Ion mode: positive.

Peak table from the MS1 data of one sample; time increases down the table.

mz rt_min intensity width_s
582.601 15.55 2.5e1 4
182.194 15.55 1.7e1 7
631.614 15.55 1.3e1 5
101.972 15.55 9.1e0 3
186.981 15.56 3.5e1 4
608.617 15.56 3.0e1 21
522.520 15.56 2.7e1 5
584.619 15.56 1.6e1 5
659.628 15.56 1.5e1 4
480.452 15.56 1.3e1 5
511.512 15.56 1.3e1 3
547.506 15.56 1.2e1 5
620.610 15.57 3.5e1 5
519.491 15.57 1.1e1 4
653.675 15.57 1.0e1 5
258.925 15.57 8.1e0 4
113.967 15.57 8.1e0 4
646.638 15.58 2.6e1 8
560.520 15.58 2.1e1 3
676.690 15.58 2.0e1 7
597.619 15.58 1.2e1 4
105.962 15.58 1.0e1 9
525.530 15.58 1.8e1 8
690.680 15.58 1.7e1 7
145.982 15.58 1.3e1 5
224.989 15.58 6.1e0 5
632.615 15.59 3.0e1 8
494.844 15.59 9.1e0 4
510.508 15.60 3.1e1 15
579.574 15.60 2.6e1 7
596.611 15.60 1.9e1 4
702.698 15.60 1.2e1 7
536.527 15.61 3.5e1 5
284.912 15.61 3.3e1 5
672.657 15.61 1.8e1 6
680.690 15.61 1.7e1 5
544.497 15.61 1.1e1 6
604.585 15.63 3.6e1 14
646.619 15.63 2.6e1 5
652.680 15.63 1.6e1 3
112.094 15.63 1.1e1 4
440.421 15.63 5.1e0 5
102.130 15.64 2.1e1 8
114.016 15.64 1.5e1 6
429.404 15.64 1.3e1 5
929.235 15.64 5.1e0 4
648.631 15.64 2.6e1 4
510.499 15.64 2.3e1 9
574.539 15.64 2.2e1 5
600.550 15.64 1.6e1 5
541.551 15.64 1.5e1 4
626.572 15.64 1.1e1 3
562.540 15.65 3.3e1 9
676.671 15.65 2.3e1 4
124.965 15.65 8.1e0 3
592.586 15.66 3.4e1 5
508.491 15.66 2.3e1 4
546.513 15.66 2.0e1 9
100.961 15.66 1.8e1 3
145.956 15.67 2.5e1 5
532.482 15.67 1.3e1 5
610.620 15.68 2.9e1 4
665.661 15.68 1.8e1 4
586.535 15.68 1.7e1 6
509.500 15.68 1.6e1 6
494.833 15.68 1.4e1 2
698.664 15.68 1.3e1 4
568.594 15.69 3.4e1 5
165.994 15.69 2.6e1 6
619.599 15.69 2.2e1 8
143.071 15.69 6.1e0 7
483.494 15.69 4.6e0 5
605.579 15.69 2.3e1 4
595.600 15.69 2.0e1 10
633.618 15.69 1.7e1 5
551.544 15.69 1.7e1 3
570.593 15.69 1.6e1 4
712.699 15.69 8.1e0 4
534.503 15.70 2.3e1 3
523.517 15.70 1.6e1 5
273.168 15.70 1.6e1 4
554.571 15.71 3.4e1 7
786.526 15.71 2.4e1 3
112.087 15.71 1.3e1 3
559.504 15.71 1.1e1 3
535.503 15.72 2.2e1 10
657.627 15.72 1.4e1 7
542.560 15.72 1.3e1 5
704.697 15.72 1.2e1 6
568.434 15.72 9.1e0 4
117.959 15.72 8.9e0 14
141.957 15.73 1.4e1 13
694.675 15.73 1.3e1 4
149.023 15.73 8.8e0 11
731.717 15.73 7.1e0 3
186.986 15.74 3.6e1 13
595.613 15.74 2.2e1 9
569.591 15.74 1.4e1 8
157.086 15.74 1.1e1 9
843.575 15.74 6.9e0 4
562.546 15.75 2.7e1 3
103.958 15.75 1.8e1 5
520.485 15.75 1.3e1 6
651.654 15.75 1.1e1 3
583.608 15.75 9.9e0 4
156.989 15.75 9.1e0 3
585.600 15.75 7.1e0 5
560.523 15.75 3.0e1 11
339.346 15.75 2.5e1 4
577.566 15.75 2.1e1 4
621.632 15.75 2.0e1 7
563.541 15.75 1.7e1 7
689.683 15.75 1.0e1 5
113.965 15.75 8.1e0 8
594.598 15.76 3.3e1 4
582.595 15.76 3.2e1 19
559.469 15.76 1.0e1 4
494.810 15.76 8.9e0 2
927.249 15.77 2.1e1 4
635.640 15.77 1.7e1 4
100.956 15.77 1.2e1 10
113.518 15.77 8.1e0 5
590.565 15.78 3.6e1 2
644.610 15.78 2.4e1 9
534.500 15.78 2.2e1 5
671.624 15.78 1.3e1 7
606.588 15.79 3.7e1 3
602.570 15.79 3.7e1 9
650.658 15.79 3.1e1 10
101.509 15.79 1.7e1 9
556.572 15.79 1.6e1 5
167.992 15.79 7.1e0 8
624.629 15.80 3.2e1 7
508.485 15.80 2.2e1 6
567.575 15.80 1.9e1 6
841.512 15.80 1.8e1 3
165.989 15.80 1.8e1 6
652.671 15.81 1.9e1 5
607.596 15.82 2.6e1 8
577.549 15.82 2.4e1 6
659.631 15.82 1.5e1 7
114.017 15.82 1.4e1 6
704.720 15.82 1.4e1 5
695.739 15.82 7.1e0 4
540.553 15.83 3.4e1 9
600.554 15.83 2.0e1 4
927.235 15.83 1.8e1 5
588.559 15.84 3.3e1 3
614.576 15.84 2.6e1 4
102.129 15.84 2.2e1 11
679.692 15.84 1.6e1 4
670.629 15.84 1.5e1 3
661.654 15.84 1.4e1 4
385.226 15.84 4.1e0 4
688.665 15.85 1.8e1 6
609.616 15.85 1.8e1 4
672.637 15.85 1.7e1 4
696.664 15.85 1.2e1 4
534.509 15.86 3.1e1 5
633.618 15.86 2.5e1 7
579.571 15.86 2.4e1 7
496.492 15.86 2.0e1 4
586.546 15.86 1.9e1 5
525.529 15.86 1.7e1 10
533.465 15.86 1.0e1 4
124.093 15.86 6.4e0 5
603.573 15.86 2.0e1 5
535.502 15.86 1.8e1 11
384.346 15.86 1.7e1 6
564.549 15.87 3.6e1 3
142.992 15.87 2.2e1 9
482.472 15.87 1.8e1 7
555.564 15.87 1.7e1 10
684.651 15.87 1.3e1 5
601.570 15.87 1.2e1 4
146.987 15.88 2.8e1 7
581.589 15.88 2.5e1 9
522.509 15.89 2.5e1 8
623.616 15.89 2.3e1 5
186.981 15.89 2.2e1 4
523.502 15.89 1.3e1 4
102.504 15.89 4.1e0 4
245.884 15.90 2.4e1 3
539.536 15.90 2.0e1 5
149.027 15.90 1.3e1 11
691.674 15.90 1.3e1 4
100.079 15.90 8.0e0 5
664.675 15.91 2.7e1 3
100.013 15.91 2.5e1 14
485.348 15.91 1.0e1 6
737.747 15.91 9.1e0 5
413.267 15.92 2.3e1 6
569.582 15.92 1.9e1 6
571.473 15.92 9.1e0 6
639.157 15.93 8.1e0 3
618.592 15.94 3.4e1 4
662.646 15.94 3.0e1 3
577.551 15.94 2.8e1 4
581.575 15.94 2.6e1 5
506.482 15.94 1.9e1 7
